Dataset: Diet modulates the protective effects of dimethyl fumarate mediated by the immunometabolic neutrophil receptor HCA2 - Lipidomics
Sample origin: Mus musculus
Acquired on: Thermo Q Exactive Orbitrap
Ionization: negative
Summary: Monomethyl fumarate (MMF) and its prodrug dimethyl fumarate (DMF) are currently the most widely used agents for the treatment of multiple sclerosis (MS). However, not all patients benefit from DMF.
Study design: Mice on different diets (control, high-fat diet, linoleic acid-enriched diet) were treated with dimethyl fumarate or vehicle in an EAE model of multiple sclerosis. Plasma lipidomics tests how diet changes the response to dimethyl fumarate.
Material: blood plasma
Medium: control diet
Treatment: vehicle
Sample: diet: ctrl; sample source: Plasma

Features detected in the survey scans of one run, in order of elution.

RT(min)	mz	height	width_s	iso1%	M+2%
16.56	537.902	4.0e4	31	-	-
16.56	1302.511	4.0e4	8	-	-
16.56	773.479	3.8e4	10	-	-
16.56	968.659	3.6e4	7	-	-
16.58	976.739	5.2e4	7	-	-
16.58	1032.743	4.9e4	10	72	-
16.58	983.672	3.8e4	10	-	-
16.61	512.800	1.1e5	20	-	-
16.61	498.785	8.4e4	22	-	-
16.61	964.662	7.2e4	18	68	-
16.61	726.564	5.9e4	7	-	-
16.61	352.854	5.3e4	35	-	-
16.61	598.855	4.8e4	16	-	-
16.61	514.801	4.6e4	25	-	-
16.61	916.689	4.0e4	10	-	-
16.63	688.603	6.1e5	11	43	34
16.63	896.678	4.6e5	20	60	-
16.63	715.623	2.7e5	11	51	-
16.63	766.620	9.4e4	9	-	-
16.63	704.429	4.5e4	24	-	-
16.63	1100.640	4.3e4	10	-	-
16.63	500.786	4.2e4	18	-	-
16.68	782.609	2.2e5	14	64	-
16.68	876.613	2.2e5	12	67	-
16.68	782.509	1.9e5	20	-	-
16.68	784.502	1.5e5	12	-	-
16.68	962.689	1.2e5	14	41	-
16.68	1012.587	1.1e5	12	-	-
16.68	944.599	1.0e5	12	63	-
16.68	914.689	1.0e5	19	-	-
16.68	882.706	9.8e4	10	-	-
16.68	1008.741	8.0e4	24	73	-
16.68	780.593	7.7e4	9	-	-
16.68	946.809	7.7e4	12	-	-
16.68	712.647	4.3e4	9	-	-
16.68	832.609	4.1e4	75	-	-
16.68	526.816	3.9e4	10	-	-
16.68	959.757	3.6e4	25	-	-
16.73	765.522	3.9e5	11	52	-
16.73	873.711	3.4e5	13	63	18
16.73	755.494	2.4e5	12	49	-
16.73	1005.623	2.3e5	14	-	-
16.73	710.632	2.3e5	10	-	-
16.73	734.592	2.1e5	12	-	-
16.73	1073.608	2.0e5	14	48	35
16.73	914.783	2.0e5	11	55	-
16.73	1141.598	1.8e5	14	62	-
16.73	862.657	1.6e5	17	40	-
16.73	1277.570	1.2e5	14	-	-
16.73	686.427	1.2e5	21	46	-
16.73	748.543	1.1e5	11	-	-
16.73	680.619	1.0e5	11	-	-
16.73	676.397	9.9e4	20	51	-
16.73	1195.779	9.4e4	10	64	-
16.73	1019.637	9.1e4	11	-	-
16.73	648.366	8.9e4	20	-	-
16.73	1345.559	8.4e4	15	-	-
16.73	1023.762	8.4e4	10	-	-
16.73	658.394	8.1e4	23	55	-
16.73	859.582	7.3e4	11	-	-
16.73	2232.286	7.2e4	11	81	-
16.73	1107.681	7.2e4	15	-	-
16.73	751.543	6.5e4	10	-	-
16.73	714.457	6.5e4	21	-	-
16.73	742.659	6.2e4	12	-	-
16.73	438.099	6.1e4	13	-	-
16.73	366.870	6.0e4	16	-	-
16.73	1413.549	5.4e4	13	-	-
16.73	867.659	5.2e4	17	-	-
16.73	409.311	4.5e4	20	-	-
16.73	742.488	4.1e4	16	-	-
16.73	495.479	3.9e4	58	-	-
16.77	1403.591	5.5e5	19	58	18
16.77	1674.383	5.0e5	11	108	55
16.77	1742.369	4.9e5	10	108	55
16.77	1810.355	4.9e5	11	107	60
16.77	1878.343	4.2e5	11	108	59
16.77	1471.579	4.2e5	19	69	23
16.77	917.651	3.8e5	15	57	39
16.77	1946.330	3.7e5	11	133	71
16.77	985.640	3.7e5	18	58	33
16.77	941.698	3.5e5	15	58	20
16.77	2014.316	3.4e5	11	91	53
16.77	1121.613	3.2e5	18	43	49
16.77	1053.626	3.2e5	18	57	50
16.77	1077.672	2.9e5	15	53	-
16.77	1145.659	2.8e5	15	67	19
16.77	1189.601	2.7e5	18	57	40
16.77	2082.303	2.7e5	11	111	63
16.77	1349.620	2.6e5	19	50	-
16.77	850.667	2.6e5	19	68	30
16.77	1213.647	2.6e5	18	75	-
16.77	1281.632	2.5e5	18	58	16
16.77	2150.290	2.5e5	11	113	61
16.77	1009.683	2.4e5	15	69	-
16.77	876.681	2.3e5	18	61	-
16.77	1257.588	2.1e5	19	60	54
16.77	1080.643	2.0e5	15	49	-
16.77	1417.609	2.0e5	21	71	-
16.77	1325.576	2.0e5	19	58	46
16.77	708.652	1.9e5	11	34	-
16.77	2218.276	1.8e5	11	93	46
16.77	1485.596	1.7e5	21	60	-
16.77	1216.617	1.6e5	18	58	-
16.77	1393.564	1.6e5	21	59	57
16.77	1012.657	1.5e5	13	72	-
16.77	1148.629	1.5e5	19	67	-
16.77	944.670	1.3e5	18	76	-
16.77	1553.583	1.2e5	22	97	-
16.77	754.657	1.1e5	11	-	-
16.77	1284.602	1.0e5	21	-	-
16.77	1529.538	9.6e4	21	78	77
16.77	2286.263	9.2e4	11	155	-
16.77	989.649	8.9e4	11	-	-
16.77	2004.284	8.8e4	11	92	81
16.77	1420.579	8.7e4	21	51	-
16.77	2096.318	8.6e4	11	93	-
16.77	1488.566	8.6e4	21	-	-
16.77	1125.624	8.4e4	12	-	-
16.77	1193.613	8.3e4	21	-	-
16.77	1352.594	8.3e4	21	77	-
16.77	903.721	8.0e4	17	89	-
16.77	2164.297	7.5e4	9	114	-
16.77	2072.270	7.4e4	14	106	87
16.77	1936.300	7.3e4	10	88	-
16.77	2140.253	7.2e4	11	121	-
16.77	1339.591	7.1e4	18	-	-
16.77	2029.334	7.0e4	11	-	-
16.77	1475.566	6.9e4	17	-	-
16.77	1893.360	6.7e4	11	-	-
16.77	1261.594	6.7e4	15	-	-
16.77	1676.547	6.5e4	25	-	-
16.77	1800.324	6.2e4	10	-	-
16.77	1407.581	5.8e4	20	-	-
16.77	800.617	5.8e4	15	-	-
16.77	2354.247	5.6e4	13	124	-
16.77	1243.653	5.5e4	13	-	-
16.77	1039.692	5.3e4	10	-	-
16.77	1598.528	4.9e4	21	93	-
16.77	1329.583	4.6e4	20	-	-
16.77	1363.640	4.3e4	15	-	-
16.77	1543.551	4.1e4	23	-	-
16.77	1611.541	3.9e4	22	-	-
16.77	1079.629	3.9e4	14	-	-
16.77	1208.582	3.8e4	10	-	-
16.77	1206.592	3.8e4	9	-	-
16.81	872.676	3.4e5	21	-	-
16.81	1539.566	2.5e5	21	61	32
16.81	888.672	1.7e5	29	57	-
16.81	728.642	1.6e5	12	46	-
16.81	1607.555	1.4e5	22	75	-
16.81	1461.549	1.3e5	21	52	62
16.81	1190.771	8.7e4	17	-	-
16.81	1175.669	6.4e4	10	-	-
16.81	1743.526	5.5e4	20	-	-
16.81	744.630	4.9e4	16	-	-
16.81	1689.559	4.6e4	26	-	-
16.81	1311.641	4.3e4	11	-	-
16.81	1107.871	3.9e4	17	-	-
16.85	682.637	3.3e5	12	43	-
16.85	778.578	1.1e5	10	-	-
16.85	996.743	9.2e4	7	82	-
16.85	1210.587	6.3e4	11	-	-
16.85	394.891	6.1e4	26	-	-
16.85	1665.514	4.1e4	20	-	-
16.85	1034.758	4.0e4	27	-	-
16.85	855.598	3.7e4	19	-	-
16.87	1875.343	9.1e4	7	-	-
16.87	771.641	7.6e4	9	-	-
16.87	1739.369	7.0e4	7	127	-
16.87	910.610	5.4e4	8	-	-
16.87	1260.592	4.3e4	18	-	-
16.89	784.625	7.3e5	11	49	14
16.89	992.666	4.4e5	10	60	15
16.89	900.717	2.0e5	8	70	-
16.89	870.705	1.8e5	8	52	-
16.89	852.613	1.7e5	10	49	-
16.89	1104.869	1.5e5	8	81	-
16.89	1060.652	1.4e5	8	61	-
16.89	1189.767	1.1e5	22	-	-
16.89	938.632	9.8e4	8	66	-
16.89	1672.386	8.9e4	7	-	-
16.89	974.588	8.7e4	8	-	-
16.89	972.590	8.4e4	7	-	-
16.89	664.626	8.0e4	15	-	-
16.89	1807.355	7.6e4	7	131	-
16.89	2012.315	7.0e4	7	-	-
16.89	1621.570	6.7e4	27	-	-
16.89	1597.524	6.7e4	22	-	-
16.89	1128.642	6.5e4	10	54	-
16.89	988.589	5.8e4	10	57	-
16.89	1489.575	5.5e4	10	-	-
16.89	1943.327	5.5e4	8	125	-
16.89	878.674	4.7e4	10	-	-
16.89	1744.531	3.8e4	13	-	-
16.93	920.601	9.4e4	8	44	-
16.93	1675.542	7.8e4	25	-	-
16.93	970.670	5.6e4	8	71	-
16.93	1196.628	4.8e4	8	-	-
16.93	1264.615	4.8e4	7	-	-
16.93	842.712	4.2e4	7	-	-
16.96	709.613	2.3e5	10	49	-
16.96	1171.784	1.3e5	10	70	27
16.96	1006.679	8.3e4	17	78	-
16.96	984.744	7.9e4	19	63	-
16.96	888.717	4.7e4	11	-	-
16.96	886.715	4.3e4	21	-	-
16.96	808.521	4.1e4	6	-	-
16.98	694.638	6.9e5	12	49	14
16.98	646.617	4.7e5	10	51	-
16.98	648.632	4.7e5	10	43	10
16.98	938.690	3.9e5	18	53	24
16.98	682.594	2.6e5	10	-	-
16.98	711.629	2.1e5	12	39	-
16.98	684.612	2.1e5	9	-	-
16.98	1029.765	4.7e4	8	-	-
16.98	687.611	3.9e4	6	-	-
16.98	1055.781	3.7e4	8	-	-
17.00	976.740	1.0e5	12	66	-
17.00	804.579	4.6e4	81	-	-
17.00	1142.655	3.8e4	11	-	-
17.03	1074.667	5.3e4	16	-	-
17.07	780.596	1.9e5	11	53	21
17.07	998.764	1.3e5	11	63	22
17.07	1147.785	9.6e4	12	81	-
17.09	1002.758	7.9e4	14	63	-
17.09	1066.751	5.2e4	9	72	-
17.12	692.659	3.6e4	26	45	-
17.16	668.624	7.1e5	11	46	12
17.16	622.618	4.9e5	11	43	10
17.16	706.640	3.2e5	11	49	-
17.16	658.595	2.4e5	11	44	29
17.16	685.614	2.4e5	11	44	-
17.16	660.634	1.9e5	11	46	12
17.16	810.643	1.6e5	12	47	-
17.16	696.611	1.3e5	9	-	-
17.16	723.630	9.8e4	9	44	-
17.18	836.658	6.5e4	14	42	-
17.18	844.647	6.3e4	18	33	-
17.18	772.626	4.9e4	13	55	-
17.24	952.742	8.3e4	10	63	-
17.24	512.801	6.0e4	16	-	-
17.24	498.786	6.0e4	16	-	-
17.27	914.690	5.1e5	17	63	21
17.27	974.765	5.1e4	11	64	44
17.27	1254.624	3.6e4	14	64	-
17.27	1186.640	3.5e4	17	58	-
17.30	984.746	5.3e5	12	66	24
17.30	729.639	4.3e5	11	40	11
17.30	677.554	3.8e5	9	47	12
17.30	555.480	1.3e5	11	38	-
17.30	1052.732	1.2e5	9	63	-
17.30	780.636	1.1e5	11	54	-
17.30	756.594	9.8e4	11	39	-
17.30	828.546	7.5e4	7	48	89
17.30	1050.666	7.1e4	14	55	-
17.30	1120.719	5.7e4	9	71	-
17.30	756.674	4.7e4	9	-	-
17.30	726.663	4.3e4	11	-	-
17.30	826.628	4.1e4	11	68	-
17.30	1256.695	4.0e4	9	74	-
17.30	722.669	3.9e4	15	-	-
17.33	982.678	1.3e5	16	42	-
17.33	694.638	1.2e5	12	-	-
17.33	978.757	7.0e4	13	56	-
17.33	1118.654	6.4e4	14	43	-
17.33	858.711	6.1e4	7	-	-
17.33	894.662	5.4e4	10	-	-
17.33	714.544	5.2e4	10	38	97
17.33	822.642	4.7e4	9	-	-
17.33	1188.706	4.5e4	11	72	-
17.33	1084.775	3.8e4	14	89	-
17.37	1010.762	2.2e5	16	75	-
17.37	796.522	1.6e5	12	54	110
17.37	748.608	1.6e5	10	57	-
17.37	779.540	1.5e5	12	50	-
17.37	794.598	1.1e5	10	61	-
17.37	762.529	1.1e5	10	43	-
17.37	769.511	1.1e5	12	58	43
17.37	724.650	8.8e4	10	42	-
17.37	762.561	8.2e4	12	58	60
17.37	928.800	6.7e4	8	73	-
17.37	765.561	4.0e4	12	-	-
17.37	509.496	3.9e4	91	-	-
17.37	1306.215	3.8e4	8	73	70
17.40	738.665	6.5e4	12	47	-
17.40	1078.748	5.4e4	12	61	-
17.40	858.642	4.6e4	7	48	-
17.40	1072.761	4.5e4	12	82	-
17.40	710.634	4.4e4	13	-	-
17.42	664.628	6.5e4	14	46	-
17.42	1028.776	4.3e4	12	-	-
17.44	941.700	2.4e5	17	57	18
17.44	1009.688	1.6e5	17	56	16
17.44	813.690	9.5e4	17	57	-
17.44	696.654	7.1e4	14	40	-
17.47	1077.676	1.1e5	17	64	23
17.47	836.660	6.5e4	11	50	-
17.50	870.710	2.9e5	10	58	17
17.50	824.704	1.1e5	10	52	16
17.53	887.697	3.5e4	8	39	-
17.55	784.627	6.4e4	19	49	-
17.58	960.750	5.8e5	10	61	20
17.58	812.660	1.1e5	12	37	-
17.58	1028.736	1.1e5	10	68	21
17.58	1191.787	5.5e4	24	75	28
17.58	1164.711	4.6e4	10	67	-
17.58	1232.698	4.0e4	10	68	-
17.60	986.764	3.6e5	14	69	-
17.60	678.646	2.0e5	9	46	-
17.60	1123.788	1.2e5	22	66	31
17.60	1096.723	6.0e4	10	71	-
17.60	632.640	5.5e4	9	-	-
17.60	706.641	5.4e4	10	-	-
17.60	668.617	5.1e4	9	-	-
17.60	1009.754	4.1e4	12	-	-
17.65	1054.748	6.9e4	14	73	-
17.65	1004.774	4.2e4	13	-	-
17.68	1048.766	8.9e4	12	64	29
17.68	834.645	8.5e4	11	54	-
17.68	1013.782	7.6e4	14	-	-
17.68	1036.777	5.2e4	39	73	-
17.70	900.712	6.6e4	26	60	-
17.70	626.364	4.2e4	10	44	-
17.73	845.652	1.1e5	9	57	20
17.73	982.799	7.0e4	9	64	20
17.73	1149.804	6.7e4	26	66	37
17.73	669.620	4.3e4	14	40	-
17.73	1028.781	4.1e4	16	76	-
17.77	636.634	5.3e5	9	43	10
17.77	672.611	2.8e5	9	44	36
17.77	786.643	2.7e5	16	45	15
17.77	699.630	2.6e5	9	42	10
17.77	652.629	1.1e5	10	47	-
17.77	720.656	9.0e4	10	56	-
17.77	854.632	6.8e4	14	55	-
17.77	674.650	4.9e4	10	57	-
17.79	936.747	5.1e4	17	56	-
17.79	871.671	3.8e4	14	-	-
17.82	963.766	4.4e4	17	-	-
17.84	736.686	7.7e4	12	46	-
17.84	666.644	3.8e4	13	-	-
17.84	782.691	3.8e4	12	-	-
17.91	680.659	2.9e5	12	43	10
17.91	726.664	2.4e5	12	45	-
17.91	836.657	1.9e5	10	45	15
17.91	716.636	8.6e4	12	58	32
17.91	904.644	4.7e4	8	52	-
17.91	743.655	4.6e4	13	54	-
17.91	928.705	4.0e4	12	-	-
17.91	1024.765	4.0e4	15	-	-
17.93	810.537	3.3e5	10	53	110
17.93	762.625	3.3e5	10	61	-
17.93	808.615	2.6e5	10	63	-
17.93	1334.244	2.2e5	6	86	-
17.93	708.653	2.0e5	10	46	-
17.93	874.693	1.7e5	21	51	-
17.93	1344.273	1.7e5	6	97	-
17.93	776.576	1.6e5	10	44	68
17.93	738.664	1.5e5	10	65	-
17.93	776.544	1.5e5	12	64	-
17.93	924.710	1.2e5	18	66	22
17.93	942.813	1.1e5	12	-	-
17.93	943.818	1.0e5	10	45	-
17.93	730.556	9.5e4	12	67	-
17.93	1337.248	8.7e4	6	-	-
17.93	728.558	8.6e4	12	50	-
17.93	771.665	6.2e4	10	63	40
17.93	392.390	4.8e4	10	-	-
17.93	1200.788	4.6e4	14	-	-
17.93	746.646	4.3e4	14	-	-
17.93	1068.801	4.2e4	12	-	-
17.93	1351.180	3.9e4	8	-	-
17.93	972.631	3.6e4	10	-	-
17.98	793.554	2.2e5	12	58	21
17.98	783.525	1.9e5	8	38	35
17.98	710.668	1.1e5	14	33	-
17.98	756.675	5.2e4	14	51	-
17.98	802.818	3.7e4	18	-	-
17.98	845.680	3.6e4	19	-	-
18.01	1004.772	1.8e5	12	75	-
18.05	884.724	9.2e4	10	61	-
18.05	1030.789	5.4e4	16	70	-
18.05	892.744	4.6e4	8	-	-
18.08	859.669	1.7e5	8	68	20
18.08	890.691	1.1e5	21	56	21
18.08	887.728	1.1e5	20	59	16
18.08	812.658	1.0e5	11	51	-
18.14	885.688	5.0e4	13	70	-
18.17	916.707	1.3e5	22	59	18
18.17	980.776	1.2e5	13	60	22
18.23	1012.781	4.8e5	10	69	-
18.23	1080.767	1.0e5	12	67	-
18.23	1148.753	5.3e4	13	76	-
18.23	984.698	4.1e4	18	61	-
18.23	1284.730	3.8e4	10	76	-
18.26	1216.743	5.3e4	10	62	-
18.30	650.649	5.1e5	12	48	12
18.30	686.627	3.2e5	12	41	31
18.30	713.646	2.3e5	12	47	-
